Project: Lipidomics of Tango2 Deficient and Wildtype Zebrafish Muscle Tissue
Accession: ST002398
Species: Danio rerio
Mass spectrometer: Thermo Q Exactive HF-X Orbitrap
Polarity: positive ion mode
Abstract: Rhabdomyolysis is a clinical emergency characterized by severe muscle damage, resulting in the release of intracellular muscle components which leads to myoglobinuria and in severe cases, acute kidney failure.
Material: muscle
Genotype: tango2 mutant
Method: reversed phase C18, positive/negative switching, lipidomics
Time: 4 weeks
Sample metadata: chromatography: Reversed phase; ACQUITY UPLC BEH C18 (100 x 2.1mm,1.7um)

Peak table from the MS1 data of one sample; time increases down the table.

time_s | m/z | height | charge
775 | 993.6960 | 3.4e6 | 1
775 | 642.6177 | 3.3e6 | -
775 | 1009.6708 | 2.0e6 | -
775 | 666.6387 | 1.7e6 | -
775 | 643.4728 | 1.6e6 | -
776 | 876.7086 | 1.5e7 | -
776 | 817.7168 | 1.4e7 | -
776 | 269.2267 | 9.8e6 | 1
776 | 881.6640 | 3.2e6 | 1
776 | 581.4572 | 2.6e6 | 1
776 | 813.5706 | 2.1e6 | -
776 | 947.7318 | 1.8e6 | -
776 | 995.9102 | 1.3e6 | -
776 | 897.6400 | 1.3e6 | -
777 | 884.7110 | 8.3e6 | 1
777 | 624.6301 | 7.3e6 | 1
777 | 606.6191 | 4.0e6 | 1
777 | 801.8064 | 2.3e6 | 1
777 | 783.7966 | 1.8e6 | 1
777 | 901.6903 | 1.3e6 | -
777 | 813.8055 | 9.9e5 | -
779 | 829.7171 | 2.2e7 | 1
779 | 668.6558 | 1.2e7 | 1
779 | 676.6610 | 3.6e6 | 1
779 | 674.6647 | 2.4e6 | 1
779 | 690.6381 | 1.5e6 | -
779 | 706.6717 | 1.3e6 | -
780 | 824.6761 | 1.3e7 | 1
780 | 877.7130 | 8.4e6 | -
780 | 559.4730 | 3.9e6 | -
780 | 829.6355 | 3.7e6 | 1
780 | 712.6814 | 2.5e6 | -
781 | 919.6800 | 2.0e7 | 1
781 | 619.4730 | 1.0e7 | 1
781 | 935.6540 | 9.7e6 | 1
781 | 970.7512 | 4.2e6 | 1
781 | 903.7033 | 2.9e6 | 1
781 | 786.6625 | 2.9e6 | -
781 | 956.7706 | 1.6e6 | -
781 | 652.6562 | 1.3e6 | -
781 | 934.7294 | 1.3e6 | -
781 | 923.7727 | 1.2e6 | -
783 | 850.6933 | 1.4e7 | 1
783 | 642.6383 | 1.1e7 | 1
783 | 658.6123 | 5.5e6 | -
783 | 264.2689 | 4.6e6 | -
783 | 817.6305 | 4.3e6 | 1
783 | 636.6296 | 3.8e6 | 1
783 | 600.6087 | 3.6e6 | -
783 | 855.6484 | 3.4e6 | 1
783 | 985.6699 | 2.4e6 | 1
783 | 795.6513 | 1.4e6 | 1
783 | 871.6248 | 1.4e6 | -
783 | 949.7894 | 1.3e6 | 1
783 | 833.6051 | 1.3e6 | -
783 | 948.7156 | 1.2e6 | -
783 | 895.7343 | 1.1e6 | -
784 | 607.5667 | 7.6e6 | 1
784 | 969.6966 | 4.9e6 | 1
784 | 633.5825 | 4.9e6 | 1
784 | 673.5738 | 2.5e6 | -
784 | 827.6753 | 1.8e6 | -
784 | 1076.8049 | 1.5e6 | -
784 | 631.5868 | 1.4e6 | -
784 | 630.6182 | 1.1e6 | -
784 | 555.4417 | 1.1e6 | -
784 | 699.6695 | 1.1e6 | -
785 | 731.7647 | 7.5e6 | 1
785 | 1019.7117 | 5.8e6 | 1
785 | 669.4881 | 4.0e6 | -
785 | 1035.6855 | 3.7e6 | -
785 | 647.5598 | 2.5e6 | -
785 | 748.7906 | 2.0e6 | -
785 | 808.7033 | 1.8e6 | 1
785 | 997.7230 | 1.7e6 | -
785 | 832.7243 | 1.1e6 | -
787 | 567.4416 | 7.2e6 | -
787 | 1102.8216 | 5.7e6 | 1
787 | 467.4100 | 5.4e6 | 1
787 | 664.6624 | 3.5e6 | -
787 | 341.3052 | 2.6e6 | -
787 | 689.5703 | 2.0e6 | -
787 | 921.9021 | 9.9e5 | -
788 | 569.4571 | 1.5e7 | 1
788 | 924.7429 | 9.5e6 | 1
788 | 682.6734 | 8.8e6 | 1
788 | 684.6143 | 8.6e6 | -
788 | 685.6239 | 8.0e6 | -
788 | 878.7141 | 4.8e6 | -
788 | 853.6910 | 3.6e6 | 1
788 | 665.6543 | 3.4e6 | 1
788 | 888.7628 | 3.3e6 | -
788 | 439.3786 | 2.8e6 | -
788 | 613.4835 | 2.6e6 | -
788 | 915.7841 | 2.0e6 | -
788 | 1387.5739 | 1.7e6 | -
788 | 791.6172 | 1.6e6 | -
788 | 495.4411 | 1.6e6 | -
788 | 883.8851 | 1.3e6 | -
789 | 879.7054 | 1.9e7 | 1
